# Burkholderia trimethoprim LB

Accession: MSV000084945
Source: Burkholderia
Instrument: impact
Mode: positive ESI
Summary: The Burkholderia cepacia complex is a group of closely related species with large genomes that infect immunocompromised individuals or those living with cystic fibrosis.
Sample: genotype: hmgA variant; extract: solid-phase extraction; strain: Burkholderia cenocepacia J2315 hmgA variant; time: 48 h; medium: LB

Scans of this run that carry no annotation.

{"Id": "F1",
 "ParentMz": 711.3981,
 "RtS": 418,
 "moz": [70.0688,86.1009,199.1194,227.1161,229.1314,229.1677,230.1272,245.1400,298.1934,344.2012,345.2043,397.2679,496.3431,711.4024],
 "abundance": [0.318,0.217,0.212,0.440,0.165,0.164,0.318,0.142,0.164,1.000,0.204,0.196,0.387,0.186]}

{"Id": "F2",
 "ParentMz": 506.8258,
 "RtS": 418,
 "moz": [70.0687,72.0839,86.1011,110.0770,116.0768,120.0874,171.1583,183.1596,199.1553,217.1453,229.1675,230.1707,245.1426,342.2026],
 "abundance": [0.384,0.080,0.142,0.149,0.071,0.098,0.085,0.074,0.098,0.062,1.000,0.132,0.090,0.068]}

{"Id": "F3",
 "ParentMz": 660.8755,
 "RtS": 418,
 "moz": [70.0685,86.1010,169.1428,197.1400,199.1184,227.1153,229.1311,229.1678,244.1424,245.1260,296.2131,344.2014,345.2056,395.2877],
 "abundance": [0.414,0.172,0.159,0.308,0.237,0.443,0.177,0.282,0.418,0.282,0.278,1.000,0.174,0.280]}

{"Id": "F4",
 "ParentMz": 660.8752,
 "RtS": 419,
 "moz": [70.0690,86.1009,169.1429,197.1395,199.1195,227.1154,229.1324,229.1677,244.1428,245.1369,296.2137,344.2012,345.2045,395.2870],
 "abundance": [0.335,0.199,0.181,0.239,0.220,0.373,0.160,0.218,0.254,0.210,0.324,1.000,0.166,0.299]}

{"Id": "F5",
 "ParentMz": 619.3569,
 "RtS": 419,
 "moz": [70.0686,72.0846,86.1010,120.0878,132.1091,171.1590,199.1557,227.1147,229.1679,231.1838,245.1268,342.2012,457.2930,583.3568],
 "abundance": [0.492,0.323,0.425,0.180,0.221,0.193,0.264,0.257,0.292,0.221,1.000,0.185,0.316,0.178]}

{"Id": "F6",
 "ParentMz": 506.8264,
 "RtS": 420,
 "moz": [70.0684,72.0844,86.1009,110.0771,120.0880,171.1590,183.1588,199.1558,229.1677,230.1705,245.1433,251.1631,342.2010,406.2637],
 "abundance": [0.497,0.069,0.162,0.159,0.099,0.151,0.110,0.105,1.000,0.164,0.099,0.068,0.076,0.083]}

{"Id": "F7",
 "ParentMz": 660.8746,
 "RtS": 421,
 "moz": [70.0687,86.1008,169.1430,197.1400,199.1185,227.1150,229.1318,229.1676,244.1434,296.2135,342.2015,344.2012,345.2043,395.2886],
 "abundance": [0.246,0.153,0.146,0.253,0.213,0.378,0.181,0.168,0.105,0.328,0.124,1.000,0.169,0.283]}

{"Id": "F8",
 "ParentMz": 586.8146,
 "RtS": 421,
 "moz": [70.0685,72.0841,120.0872,166.0953,171.1589,199.1186,199.1547,227.1149,245.1277,342.2009,392.2047,455.2906,487.7795,583.3577],
 "abundance": [0.535,0.237,0.488,0.524,0.376,0.259,0.328,0.296,1.000,0.230,0.538,0.193,0.313,0.213]}

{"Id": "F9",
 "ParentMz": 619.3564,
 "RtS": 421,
 "moz": [70.0687,72.0844,86.1009,132.1091,171.1588,213.1720,227.1154,229.1674,231.1834,245.1272,342.2002,457.2925,583.3574,617.3920],
 "abundance": [0.502,0.240,0.416,0.209,0.295,0.195,0.259,0.308,0.182,1.000,0.194,0.327,0.223,0.236]}

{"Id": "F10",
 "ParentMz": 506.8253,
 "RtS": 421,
 "moz": [70.0686,72.0841,86.1009,110.0776,116.0773,120.0871,171.1587,183.1592,223.1666,229.1676,230.1714,245.1422,251.1645,406.2601],
 "abundance": [0.501,0.071,0.191,0.186,0.076,0.131,0.110,0.081,0.056,1.000,0.117,0.068,0.096,0.079]}

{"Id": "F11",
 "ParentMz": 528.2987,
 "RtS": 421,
 "moz": [70.0687,72.0847,86.1015,110.0774,116.0770,171.1592,199.1551,227.1308,229.1672,255.1278,256.1304,283.1234,380.1824,511.2841],
 "abundance": [0.394,0.137,0.156,0.291,0.695,0.247,0.165,0.908,0.464,1.000,0.123,0.581,0.314,0.144]}

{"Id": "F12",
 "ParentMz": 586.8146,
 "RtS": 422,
 "moz": [70.0687,72.0845,120.0870,166.0952,171.1589,199.1186,199.1556,227.1150,245.1277,342.2010,392.2040,455.2928,487.7795,583.3568],
 "abundance": [0.589,0.179,0.592,0.550,0.337,0.201,0.323,0.271,1.000,0.229,0.683,0.191,0.288,0.185]}
